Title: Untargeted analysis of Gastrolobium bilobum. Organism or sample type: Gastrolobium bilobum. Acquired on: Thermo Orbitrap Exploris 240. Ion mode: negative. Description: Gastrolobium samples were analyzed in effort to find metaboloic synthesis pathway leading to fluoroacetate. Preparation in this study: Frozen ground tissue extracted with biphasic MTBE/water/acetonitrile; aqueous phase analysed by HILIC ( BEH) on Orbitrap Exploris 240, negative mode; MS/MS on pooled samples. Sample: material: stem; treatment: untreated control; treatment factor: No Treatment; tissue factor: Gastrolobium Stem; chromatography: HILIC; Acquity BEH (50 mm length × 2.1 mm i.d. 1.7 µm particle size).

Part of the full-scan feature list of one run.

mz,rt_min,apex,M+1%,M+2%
479.1406,1.62,4.5e5,24,-
118.9925,1.62,4.3e5,-,-
100.9336,1.62,3.0e5,-,-
483.1278,1.62,2.9e5,-,-
155.8742,1.62,2.5e5,-,-
188.9416,1.62,1.5e5,-,-
547.1280,1.62,1.1e5,-,-
98.9719,1.62,1.1e5,-,-
337.8434,1.62,9.8e4,-,-
269.0544,1.62,6.9e4,-,-
129.9758,1.62,5.5e4,-,-
493.1563,1.62,3.2e5,35,-
510.1467,1.62,1.9e5,-,-
142.9818,1.62,1.4e5,-,-
433.1350,1.62,9.9e4,-,-
185.9474,1.62,8.9e4,-,-
66.0098,1.62,8.2e4,-,-
223.9086,1.62,8.0e4,-,-
203.9368,1.62,6.8e4,-,-
96.9696,1.62,4.8e4,-,-
339.8383,1.63,5.8e5,-,-
233.9296,1.63,4.1e5,-,-
235.9261,1.63,3.5e5,-,-
341.8353,1.63,2.4e5,-,-
296.9815,1.63,2.3e5,-,-
212.9792,1.63,2.2e5,-,-
224.8035,1.63,2.1e5,-,-
173.9261,1.63,1.9e5,-,-
226.8012,1.63,1.6e5,-,-
168.9894,1.63,1.3e5,-,-
208.9346,1.63,1.1e5,-,-
210.9692,1.63,1.0e5,-,-
191.0561,1.63,8.1e4,-,-
175.9419,1.63,6.4e4,-,-
172.9579,1.63,6.3e4,-,-
176.8260,1.63,5.5e4,-,-
327.8593,1.63,5.4e4,-,-
195.9057,1.63,5.0e4,-,-
194.9058,1.63,2.4e5,-,-
605.1875,1.63,1.5e5,-,-
129.9363,1.63,1.2e5,-,-
210.9314,1.63,1.0e5,-,-
157.9314,1.63,8.4e4,-,-
171.9468,1.63,4.6e4,-,-
311.1687,1.63,4.6e4,-,-
170.8332,1.63,5.8e5,-,-
172.8303,1.63,3.3e5,-,-
138.8602,1.63,2.2e5,-,-
174.8287,1.63,1.7e5,-,-
123.9021,1.63,1.1e5,-,-
128.8781,1.63,1.1e5,-,-
325.8623,1.63,1.1e5,-,-
102.9568,1.63,9.9e4,-,-
330.8072,1.63,5.3e4,-,-
169.8341,1.64,6.0e5,-,-
167.8368,1.64,4.0e5,-,-
213.8798,1.64,3.7e5,-,-
180.8996,1.64,3.6e5,-,-
171.8315,1.64,3.0e5,-,-
141.8681,1.64,2.4e5,-,-
357.8805,1.64,1.6e5,-,-
359.8772,1.64,1.5e5,-,-
238.8584,1.64,1.5e5,-,-
127.0261,1.64,1.2e5,-,-
248.8872,1.64,1.2e5,-,-
240.8553,1.64,1.2e5,-,-
143.8652,1.64,1.1e5,-,-
159.8787,1.64,1.0e5,-,-
177.9032,1.64,9.3e4,-,-
168.8756,1.64,7.1e4,-,-
323.9002,1.64,6.1e4,-,-
185.8657,1.64,4.0e5,-,-
495.1149,1.64,2.0e5,-,-
298.8700,1.64,1.7e5,-,-
319.8265,1.64,1.3e5,-,-
215.8764,1.64,1.2e5,-,-
174.8650,1.64,7.8e4,-,-
230.9983,1.64,7.2e4,-,-
173.8287,1.64,6.4e4,-,-
317.8302,1.64,3.9e5,-,-
295.8739,1.64,1.4e5,-,-
236.8305,1.64,8.5e4,-,-
265.8864,1.64,2.0e5,-,-
239.0773,1.64,2.0e5,-,-
269.8448,1.64,1.9e5,-,-
217.8657,1.65,4.5e5,-,-
303.8600,1.65,1.3e5,-,-
161.8499,1.65,5.7e5,-,-
183.8346,1.65,4.2e5,-,-
125.8733,1.65,3.5e5,-,-
203.8443,1.65,5.7e5,-,-
413.6499,1.65,5.6e5,-,-
92.9280,1.65,5.3e5,-,-
163.8469,1.65,4.2e5,-,-
94.9250,1.65,3.8e5,-,-
211.8309,1.65,3.0e5,-,-
116.9286,1.65,2.3e5,-,-
208.8371,1.65,1.8e5,-,-
221.9029,1.65,4.6e5,-,-
199.7893,1.65,3.0e5,-,-
70.9461,1.65,3.0e5,-,-
142.9729,1.66,2.3e5,-,-
75.0087,1.66,2.3e5,-,-
163.8975,1.66,5.7e5,-,-
134.8946,1.66,5.3e5,-,-
173.8427,1.66,4.8e5,-,-
234.8509,1.66,5.6e5,-,-
227.0528,1.66,4.4e5,-,-
199.8205,1.66,3.8e5,-,-
220.8536,1.66,3.7e5,-,-
154.8688,1.66,3.6e5,-,-
160.8384,1.66,2.6e5,-,-
175.8397,1.67,5.2e5,-,-
222.8505,1.67,4.2e5,-,-
184.8771,1.67,2.7e5,-,-
182.8714,1.67,3.3e5,-,-
144.9235,1.67,2.5e5,-,-
218.9653,1.67,4.6e5,-,-
110.8991,1.67,6.0e5,-,-
118.9307,1.68,4.1e5,-,-
266.9500,1.69,6.5e4,-,-
800.6505,1.69,6.2e4,-,-
467.1671,1.69,5.2e4,-,-
548.7665,1.70,3.5e5,10,43
843.6303,1.70,6.9e4,56,-
842.6309,1.70,5.2e4,-,-
384.8400,1.70,4.7e4,-,-
632.7277,1.70,1.6e5,-,-
801.6496,1.70,7.9e4,57,-
758.6702,1.70,6.4e4,-,-
885.6116,1.70,6.0e4,60,-
468.8019,1.70,4.5e4,-,-
634.7256,1.70,8.1e4,-,-
759.6679,1.70,7.6e4,78,-
716.6893,1.70,7.5e4,63,71
563.1020,1.70,6.1e4,-,-
96.0203,1.70,4.8e4,-,-
372.8123,1.71,6.5e4,-,-
139.8970,1.71,4.6e4,-,-
68.9959,1.71,6.6e4,-,-
100.9048,1.71,5.1e4,-,-
98.9068,1.71,1.9e5,-,-
223.7983,1.71,9.4e4,-,-
221.8006,1.71,7.4e4,-,-
142.8967,1.71,7.0e4,-,-
225.7960,1.71,6.4e4,-,-
454.7763,1.71,5.6e4,-,-
532.7924,1.71,5.1e4,-,-
155.8742,1.72,3.0e5,-,-
157.8720,1.72,1.7e5,-,-
370.8150,1.72,1.1e5,-,-
159.8693,1.72,5.9e4,-,-
538.7374,1.72,5.8e4,-,-
364.8698,1.72,1.6e5,-,-
286.8535,1.72,1.4e5,-,-
448.8311,1.72,9.8e4,-,-
288.8510,1.72,7.3e4,-,-
280.9084,1.72,2.2e5,-,-
462.1649,1.72,1.1e5,-,-
68.9958,1.72,1.1e5,-,-
442.8127,1.72,1.0e5,-,-
354.8410,1.72,8.6e4,-,-
196.9469,1.72,1.4e5,-,-
358.8512,1.72,1.4e5,-,-
432.7843,1.72,5.1e4,-,-
446.1908,1.73,5.8e4,-,-
165.0225,1.73,6.7e4,-,-
270.8796,1.73,6.4e4,-,-
144.9235,1.73,2.3e5,-,-
204.0301,1.73,1.9e5,-,-
172.8679,1.73,1.3e5,-,-
249.0952,1.73,1.2e5,-,-
100.9335,1.74,1.8e5,-,-
279.0835,1.74,7.4e4,-,-
300.0493,1.74,7.0e4,-,-
233.0779,1.74,2.8e5,-,-
170.8708,1.74,2.2e5,-,-
239.0666,1.74,9.5e4,-,-
322.0310,1.74,9.4e4,-,-
182.9986,1.74,6.6e4,-,-
306.0573,1.74,4.5e4,-,-
187.0379,1.74,4.2e5,-,-
269.0546,1.74,4.1e5,8,25
235.9261,1.74,2.9e5,-,-
160.8420,1.74,1.9e5,-,-
162.8391,1.74,1.9e5,-,-
189.0350,1.74,1.5e5,-,-
296.0736,1.74,1.1e5,-,-
347.0711,1.74,6.5e4,-,-
338.0052,1.74,6.5e4,-,-
129.9364,1.74,5.5e4,-,-
164.8362,1.74,5.1e4,-,-
197.0667,1.74,4.1e5,-,-
151.0612,1.74,2.3e5,-,-
243.0622,1.74,1.2e5,-,-
421.1354,1.74,1.2e5,-,-
229.9371,1.74,9.9e4,-,-
182.9778,1.74,8.7e4,-,-
284.0751,1.74,7.8e4,-,-
226.9963,1.74,7.0e4,-,-
411.1068,1.74,6.8e4,-,-
316.0128,1.74,5.3e4,-,-
416.8100,1.74,5.1e4,-,-
180.8996,1.75,2.1e5,-,-
265.0542,1.75,9.5e4,-,-
126.8810,1.75,5.0e4,-,-
159.0299,1.75,5.5e4,-,-
250.9819,1.75,6.6e4,-,-
232.1191,1.75,4.9e4,-,-
432.8573,1.75,6.4e4,-,-
332.8487,1.75,5.7e4,-,-
315.8934,1.75,4.8e4,-,-
232.7638,1.76,1.2e5,-,-
80.0016,1.76,5.7e4,-,-
316.7391,1.76,5.4e4,-,-
236.7590,1.76,5.0e4,-,-
426.8386,1.76,1.3e5,-,-
552.1359,1.76,5.5e4,-,-
348.8959,1.77,1.5e5,-,-
377.0644,1.77,7.5e4,-,-
182.9989,1.77,7.3e4,-,-
112.0153,1.77,4.6e4,-,-
274.8900,1.77,9.8e4,-,-
416.8833,1.77,6.8e4,-,-
342.8773,1.77,2.1e5,-,-
104.9538,1.77,6.5e4,-,-
338.8672,1.77,4.8e4,-,-
226.8012,1.77,1.9e5,-,-
494.8260,1.77,5.5e4,-,-
264.9345,1.78,2.6e5,-,-
400.8360,1.78,6.5e4,-,-
184.9929,1.78,6.2e4,-,-
230.9698,1.78,6.2e4,-,-
282.0844,1.78,2.8e5,-,-
242.9997,1.78,8.5e4,-,-
196.9943,1.78,6.7e4,-,-
366.0457,1.78,5.1e4,-,-
318.0613,1.78,4.6e4,-,-
146.9386,1.78,3.5e5,-,-
68.9957,1.78,2.5e5,-,-
197.9631,1.78,1.7e5,-,-
350.0719,1.78,9.5e4,-,-
182.9990,1.78,7.3e4,-,-
329.0879,1.78,6.0e4,-,-
96.0203,1.78,5.1e4,-,-
223.9086,1.79,7.2e4,-,-
136.9098,1.79,6.0e4,-,-
187.0976,1.79,4.6e5,-,-
90.9997,1.79,3.7e5,-,-
145.0871,1.79,1.2e5,-,-
356.0988,1.79,9.9e4,-,-
182.8967,1.79,9.0e4,-,-
389.1109,1.79,6.1e4,-,-
253.0694,1.79,5.5e4,-,-
177.9032,1.79,5.3e4,-,-
146.9660,1.79,2.4e5,-,-
197.0666,1.79,2.4e5,-,-
194.9058,1.79,1.6e5,-,-
265.0541,1.79,6.3e4,-,-
187.0379,1.79,2.5e5,-,-
208.9346,1.79,2.5e5,-,-
151.0612,1.79,2.2e5,-,-
189.0350,1.79,8.2e4,-,-
391.1247,1.79,7.8e4,-,-
79.0176,1.79,7.0e4,-,-
343.1036,1.79,5.5e4,-,-
145.0506,1.79,4.6e4,-,-
410.8648,1.80,2.1e5,-,-
116.9285,1.80,2.0e5,-,-
102.9568,1.80,1.6e5,-,-
160.0616,1.80,6.0e4,-,-
488.8078,1.80,5.1e4,-,-
182.9986,1.80,7.2e4,-,-
248.8872,1.80,6.2e4,-,-
322.8932,1.80,4.5e4,-,-
172.9579,1.80,5.0e5,-,-
443.1195,1.80,1.8e5,24,-
235.9536,1.80,9.6e4,-,-
101.0243,1.80,6.5e4,-,-
232.1191,1.80,4.9e4,-,-
220.0826,1.80,2.7e5,-,-
119.0350,1.80,1.5e5,-,-
384.0723,1.81,1.1e5,-,-
245.9842,1.81,9.4e4,-,-
192.9287,1.81,8.4e4,-,-
346.9784,1.81,6.2e4,-,-
178.8151,1.81,5.4e4,-,-
334.0758,1.81,5.2e5,14,-
138.8602,1.81,2.0e5,-,-
227.0548,1.81,1.2e5,-,-
294.9823,1.81,6.6e4,-,-
241.0467,1.81,5.9e4,-,-
330.1196,1.81,5.3e4,-,-
226.9964,1.81,9.3e4,-,-
208.9858,1.81,6.0e4,-,-
273.8912,1.81,5.7e4,-,-
168.9811,1.81,5.4e4,-,-
435.0910,1.81,3.1e5,23,-
232.9321,1.81,3.0e5,-,-
68.9957,1.81,2.9e5,-,-
533.1512,1.81,2.6e5,36,-
187.9418,1.81,2.5e5,-,-
229.9372,1.81,1.1e5,-,-
513.0338,1.81,1.1e5,-,-
503.0786,1.81,7.7e4,-,-
523.1228,1.82,1.4e5,-,-
550.1413,1.82,8.8e4,-,-
601.1385,1.82,8.7e4,-,-
260.9660,1.82,6.2e4,-,-
184.9844,1.82,6.5e4,-,-
96.9696,1.82,6.8e4,-,-
210.9315,1.82,1.2e5,-,-
166.9937,1.82,7.0e4,-,-
173.9575,1.82,6.0e4,-,-
251.0206,1.82,5.6e4,-,-
189.0405,1.83,5.7e5,-,-
497.0705,1.83,6.3e4,-,-
581.0211,1.83,4.5e4,-,-
481.0964,1.83,4.3e5,23,-
142.9818,1.83,2.0e5,-,-
549.0837,1.83,1.0e5,-,-
210.9692,1.83,8.9e4,-,-
137.0244,1.83,7.3e4,-,-
200.9530,1.83,5.8e4,-,-
129.0194,1.83,5.6e4,-,-
305.0128,1.83,5.5e4,-,-
359.0987,1.83,5.0e4,-,-
345.0828,1.83,5.7e5,17,-
155.0099,1.83,2.6e5,-,-
87.0087,1.83,1.3e5,-,-
386.8413,1.83,7.6e4,-,-
191.0197,1.83,5.1e4,-,-
299.0773,1.83,1.9e5,20,-
335.0540,1.83,1.5e5,-,-
303.0852,1.83,1.3e5,-,-
381.1015,1.83,1.1e5,-,-
220.9598,1.83,8.7e4,-,-
367.0643,1.83,8.3e4,-,-
111.0200,1.83,7.9e4,-,-
362.0731,1.83,6.9e4,-,-
278.0670,1.83,5.7e4,-,-
179.0510,1.83,4.6e4,-,-
144.9774,1.84,2.9e5,-,-
423.0910,1.84,1.2e5,-,-
210.9835,1.84,7.8e4,-,-
491.0786,1.84,7.1e4,-,-
401.1087,1.84,7.1e4,-,-
330.1042,1.84,6.9e4,-,-
299.0880,1.84,6.2e4,-,-
173.0092,1.84,4.9e4,-,-
280.9831,1.84,4.7e4,-,-
203.0742,1.84,4.5e4,-,-
355.1036,1.84,4.9e5,19,-
313.1141,1.84,3.7e5,16,-
174.9543,1.84,8.0e4,-,-
154.9474,1.84,7.8e4,-,-
174.0772,1.84,6.7e4,-,-
218.9634,1.84,5.2e5,-,-
409.0966,1.84,6.8e4,-,-
365.0646,1.84,9.7e4,-,-
335.8911,1.84,9.7e4,-,-
219.9629,1.84,6.9e4,-,-
295.1034,1.84,5.4e4,-,-
102.0196,1.84,4.7e4,-,-
325.0929,1.85,2.0e5,-,-
192.8406,1.85,8.7e4,-,-
393.0806,1.85,4.6e4,-,-
176.8174,1.85,4.6e4,-,-
329.0879,1.85,4.9e5,14,-
375.0934,1.85,3.1e5,23,-
129.9758,1.85,2.0e5,-,-
397.0753,1.85,1.3e5,-,-
286.9508,1.85,1.1e5,-,-
331.0802,1.85,8.2e4,-,-
367.9066,1.85,7.4e4,-,-
145.0506,1.85,4.8e4,-,-
341.1090,1.85,1.7e5,-,-
178.8152,1.85,6.9e4,-,-
465.0631,1.85,5.2e4,-,-
190.9230,1.85,4.9e4,-,-
444.9726,1.85,4.9e4,-,-
165.0557,1.85,1.5e5,-,-
273.0380,1.85,1.4e5,-,-
147.0452,1.85,1.1e5,-,-
463.1092,1.85,1.1e5,-,-
232.7639,1.86,1.2e5,-,-
468.8966,1.86,1.0e5,-,-
232.9247,1.86,5.6e4,-,-
162.9788,1.86,5.2e4,-,-
278.9301,1.86,5.1e4,-,-
224.8035,1.86,2.1e5,-,-
234.8323,1.86,2.0e5,-,-
495.1358,1.86,1.1e5,-,-
182.9780,1.86,9.2e4,-,-
472.8339,1.86,8.6e4,-,-
341.0256,1.86,5.7e4,-,-
258.9159,1.86,4.8e5,-,-
383.0597,1.86,3.0e5,-,-
400.0499,1.86,6.5e4,-,-
100.9048,1.86,6.2e4,-,-
